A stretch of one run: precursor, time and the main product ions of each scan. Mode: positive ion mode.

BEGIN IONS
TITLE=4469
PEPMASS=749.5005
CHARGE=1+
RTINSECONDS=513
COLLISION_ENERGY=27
75.9227 57
76.0294 57
101.0021 59
184.0725 268
191.1622 70
212.7787 62
227.1990 79
357.1993 112
371.3569 67
467.2491 155
613.4374 85
749.4996 999
END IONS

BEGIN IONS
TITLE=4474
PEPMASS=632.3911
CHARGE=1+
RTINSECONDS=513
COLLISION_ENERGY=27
91.0538 48
133.1004 999
147.0796 202
149.0952 50
153.0901 44
319.1882 47
END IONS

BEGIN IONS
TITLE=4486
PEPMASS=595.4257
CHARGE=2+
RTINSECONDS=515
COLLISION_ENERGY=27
89.0592 45
95.0851 46
133.0852 63
155.0693 34
227.1991 989
228.2023 58
255.2301 999
256.2340 52
261.2198 32
277.2142 49
279.2303 160
283.2612 31
297.2403 58
595.4268 43
END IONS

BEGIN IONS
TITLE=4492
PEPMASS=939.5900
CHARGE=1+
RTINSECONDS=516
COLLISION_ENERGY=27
661.4041 16
939.5900 999
END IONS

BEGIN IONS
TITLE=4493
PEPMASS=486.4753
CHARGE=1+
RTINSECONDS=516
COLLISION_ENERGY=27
133.1004 54
134.1038 29
228.2308 80
229.2342 107
230.2373 49
255.2302 32
256.2337 70
256.2617 44
257.2369 40
257.2652 89
258.2685 49
283.2614 35
284.2646 92
285.2677 75
486.4759 999
END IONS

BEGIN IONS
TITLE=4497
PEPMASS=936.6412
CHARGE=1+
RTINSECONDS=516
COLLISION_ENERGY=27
219.1730 109
220.1761 71
415.1726 785
416.1759 999
417.1786 478
471.2349 483
472.2383 822
473.2410 508
527.2972 456
528.3007 943
529.3034 686
563.2241 168
564.2277 438
565.2305 357
581.2350 119
582.2380 307
583.2410 260
583.3571 47
584.3627 149
585.3658 129
619.2867 84
620.2900 321
621.2930 307
638.3008 106
639.3032 108
640.4254 86
641.4284 105
675.3499 61
676.3523 255
677.3552 355
731.4107 34
732.4147 209
733.4175 385
789.4797 51
845.5426 37
END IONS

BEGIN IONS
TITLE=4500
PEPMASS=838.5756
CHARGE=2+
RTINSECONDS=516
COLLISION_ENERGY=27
86.0960 40
87.0432 58
89.0593 200
95.0852 39
116.1760 38
133.0852 256
150.7745 41
173.4939 62
173.5030 289
177.1109 86
183.1938 37
184.0722 122
199.1676 51
227.1991 999
228.2020 220
229.2050 49
232.2101 37
255.2303 518
256.2332 45
283.2613 989
284.2646 63
331.1711 38
348.2073 39
406.4837 53
406.5169 47
406.5525 39
406.5822 53
514.1116 43
567.3963 75
637.4745 59
655.4888 184
691.3909 116
750.4634 160
774.7012 37
779.4711 65
784.5864 38
END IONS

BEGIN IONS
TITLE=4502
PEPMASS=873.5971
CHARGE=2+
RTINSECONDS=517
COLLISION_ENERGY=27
87.0435 41
89.0590 97
133.0851 125
171.1368 360
173.4995 174
177.1111 40
184.0722 53
199.1678 64
227.1990 999
228.2025 50
271.2247 31
309.2768 127
575.5001 43
576.5014 64
600.5050 61
END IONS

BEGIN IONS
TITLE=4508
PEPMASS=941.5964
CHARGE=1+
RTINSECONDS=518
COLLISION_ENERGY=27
335.2557 8
336.2587 6
337.2715 10
338.2744 9
405.8820 5
662.4066 8
663.4099 8
941.5960 999
END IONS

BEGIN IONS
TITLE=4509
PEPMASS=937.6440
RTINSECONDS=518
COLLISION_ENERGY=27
219.1727 76
220.1764 78
415.1724 514
416.1758 999
417.1786 917
418.1818 343
471.2344 326
472.2382 838
473.2409 832
474.2435 352
527.2980 225
528.3004 797
529.3034 990
530.3058 516
563.2244 78
564.2277 350
565.2302 516
566.2327 268
582.2370 240
583.2409 332
584.2427 214
584.3608 87
585.3658 153
586.3704 110
620.2885 182
621.2930 333
622.2954 274
639.3037 153
640.3046 111
641.4288 110
642.4312 109
676.3494 116
677.3553 311
678.3580 309
733.4177 283
734.4207 382
END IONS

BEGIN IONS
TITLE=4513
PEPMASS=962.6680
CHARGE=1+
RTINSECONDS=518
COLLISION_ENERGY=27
76.0205 230
78.9752 225
200.0013 274
227.1995 377
256.7193 230
400.9705 242
406.8448 341
406.8763 319
415.1719 999
471.2358 854
475.1896 218
527.2990 841
562.3868 239
563.2259 655
581.2397 276
583.3575 274
619.2910 284
675.3514 387
END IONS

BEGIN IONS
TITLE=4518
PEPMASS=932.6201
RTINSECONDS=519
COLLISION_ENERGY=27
203.1059 40
259.1674 999
END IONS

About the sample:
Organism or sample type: Helicoverpa armigera
MS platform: Thermo Fusion Tribrid Orbitrap
Study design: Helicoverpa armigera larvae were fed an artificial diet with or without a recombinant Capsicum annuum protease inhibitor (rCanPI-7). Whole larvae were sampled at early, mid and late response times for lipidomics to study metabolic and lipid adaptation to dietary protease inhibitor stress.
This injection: method: positive mode; medium: artificial diet; material: whole larvae; time: mid response (12-24 h); treatment: artificial diet with rCanPI-7 protease inhibitor
Project: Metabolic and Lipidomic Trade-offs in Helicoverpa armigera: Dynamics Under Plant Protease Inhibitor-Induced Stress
